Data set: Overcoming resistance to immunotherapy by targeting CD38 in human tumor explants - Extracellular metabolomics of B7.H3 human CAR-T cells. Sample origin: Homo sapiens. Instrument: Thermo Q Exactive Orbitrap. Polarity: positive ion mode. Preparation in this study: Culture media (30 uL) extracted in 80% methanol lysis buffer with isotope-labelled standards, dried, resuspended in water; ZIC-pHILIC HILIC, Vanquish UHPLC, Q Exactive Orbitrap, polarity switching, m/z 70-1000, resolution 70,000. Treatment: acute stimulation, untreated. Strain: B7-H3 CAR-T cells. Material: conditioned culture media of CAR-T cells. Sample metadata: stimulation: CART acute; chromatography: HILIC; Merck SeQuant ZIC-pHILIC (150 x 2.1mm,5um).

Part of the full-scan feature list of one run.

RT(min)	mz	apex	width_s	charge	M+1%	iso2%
3.09	123.092	1.3e6	10	-	-	-
3.09	229.155	1.0e6	18	-	-	-
3.09	123.065	4.9e5	23	-	-	-
3.09	235.081	4.0e5	14	-	-	-
3.09	179.074	3.9e5	23	-	-	-
3.09	129.102	3.8e5	14	-	-	-
3.09	282.119	3.4e5	13	-	-	-
3.09	277.064	3.4e5	31	-	-	-
3.11	228.098	4.5e5	14	-	-	-
3.11	162.055	3.2e5	20	-	-	-
3.13	140.082	3.2e6	6	-	-	-
3.13	215.139	1.5e6	16	1	15	-
3.13	98.073	7.4e5	12	-	-	-
3.13	168.090	5.3e5	10	-	-	-
3.13	312.051	4.0e5	22	-	-	-
3.13	112.039	3.6e5	14	-	-	-
3.15	113.071	2.3e6	3	-	-	-
3.15	141.102	1.5e6	15	-	-	-
3.15	220.108	1.4e6	20	-	-	-
3.15	290.069	1.4e6	17	-	-	-
3.15	139.098	8.0e5	14	-	-	-
3.15	528.202	7.8e5	27	-	-	-
3.15	248.113	7.7e5	23	-	-	-
3.15	150.058	7.6e5	12	-	-	-
3.15	229.272	4.1e5	31	-	-	-
3.15	162.058	4.0e5	12	-	-	-
3.15	447.120	4.0e5	39	-	-	-
3.15	199.054	3.6e5	27	-	-	-
3.15	343.096	3.5e5	39	-	-	-
3.17	200.056	2.8e6	18	-	-	-
3.17	141.066	2.6e6	20	1	8	-
3.17	264.108	1.8e6	18	-	-	-
3.17	125.082	1.0e6	6	-	-	-
3.17	176.118	6.4e5	17	-	-	-
3.17	207.088	5.6e5	8	-	-	-
3.17	205.097	4.5e5	15	-	-	-
3.17	130.050	4.4e5	49	-	-	-
3.17	358.072	3.9e5	16	-	-	-
3.17	165.077	3.8e5	29	-	-	-
3.17	117.066	3.7e5	16	-	-	-
3.19	330.166	1.1e6	22	-	-	-
3.19	247.108	1.0e6	16	-	-	-
3.19	146.980	8.7e5	54	-	-	-
3.19	314.106	5.0e5	15	-	-	-
3.19	393.019	4.9e5	9	-	-	-
3.21	299.070	2.1e6	17	1	16	-
3.21	238.107	1.4e6	17	-	-	-
3.21	234.097	1.2e6	25	-	-	-
3.21	218.066	6.6e5	12	-	-	-
3.21	267.098	6.6e5	21	-	-	-
3.21	242.284	6.3e5	9	-	-	-
3.21	132.066	5.6e5	13	-	-	-
3.21	223.108	5.5e5	23	-	-	-
3.21	319.129	4.7e5	17	-	-	-
3.21	125.107	3.9e5	21	-	-	-
3.21	283.122	3.9e5	114	-	-	-
3.21	263.139	3.5e5	15	-	-	-
3.21	261.022	3.5e5	14	-	-	-
3.23	357.069	3.4e6	14	-	-	-
3.23	184.108	3.1e6	17	1	9	-
3.23	168.066	1.4e6	38	-	-	-
3.23	160.061	1.4e6	23	-	-	-
3.23	355.086	1.0e6	13	-	-	-
3.23	355.081	9.0e5	10	-	-	-
3.23	296.060	7.4e5	12	-	-	-
3.23	322.140	6.6e5	20	-	-	-
3.23	253.082	6.4e5	14	-	-	-
3.23	218.083	5.3e5	13	-	-	-
3.23	377.045	4.7e5	15	-	-	-
3.23	424.154	4.3e5	32	-	-	-
3.23	284.113	3.5e5	21	-	-	-
3.23	250.093	3.3e5	13	-	-	-
3.24	246.097	1.2e6	18	-	-	-
3.24	399.027	1.1e6	17	-	-	-
3.24	230.102	8.3e5	20	-	-	-
3.24	270.155	7.6e5	31	-	-	-
3.24	216.087	7.4e5	20	-	-	-
3.24	235.060	6.3e5	12	-	-	-
3.24	150.055	6.3e5	15	-	-	-
3.24	171.149	5.9e5	29	-	-	-
3.24	196.108	4.6e5	41	-	-	-
3.24	450.170	4.3e5	57	-	-	-
3.24	148.087	4.2e5	28	-	-	-
3.24	201.059	3.5e5	12	-	-	-
3.26	126.066	2.1e6	15	-	-	-
3.26	216.050	8.4e5	13	-	-	-
3.26	154.086	4.5e5	29	-	-	-
3.28	144.982	1.9e6	51	-	-	-
3.28	245.113	1.9e6	18	1	12	-
3.28	172.097	6.2e5	31	-	-	-
3.28	206.048	4.7e5	17	-	-	-
3.30	149.082	5.9e5	43	-	-	-
3.30	211.071	5.2e5	21	-	-	-
3.32	253.128	1.2e6	29	-	-	-
3.32	302.123	6.8e5	20	-	-	-
3.32	198.076	5.6e5	41	-	-	-
3.32	166.050	3.2e5	51	-	-	-
3.34	290.102	1.1e6	23	1	20	-
3.34	172.061	1.1e6	20	-	-	-
3.34	266.139	1.0e6	21	-	-	-
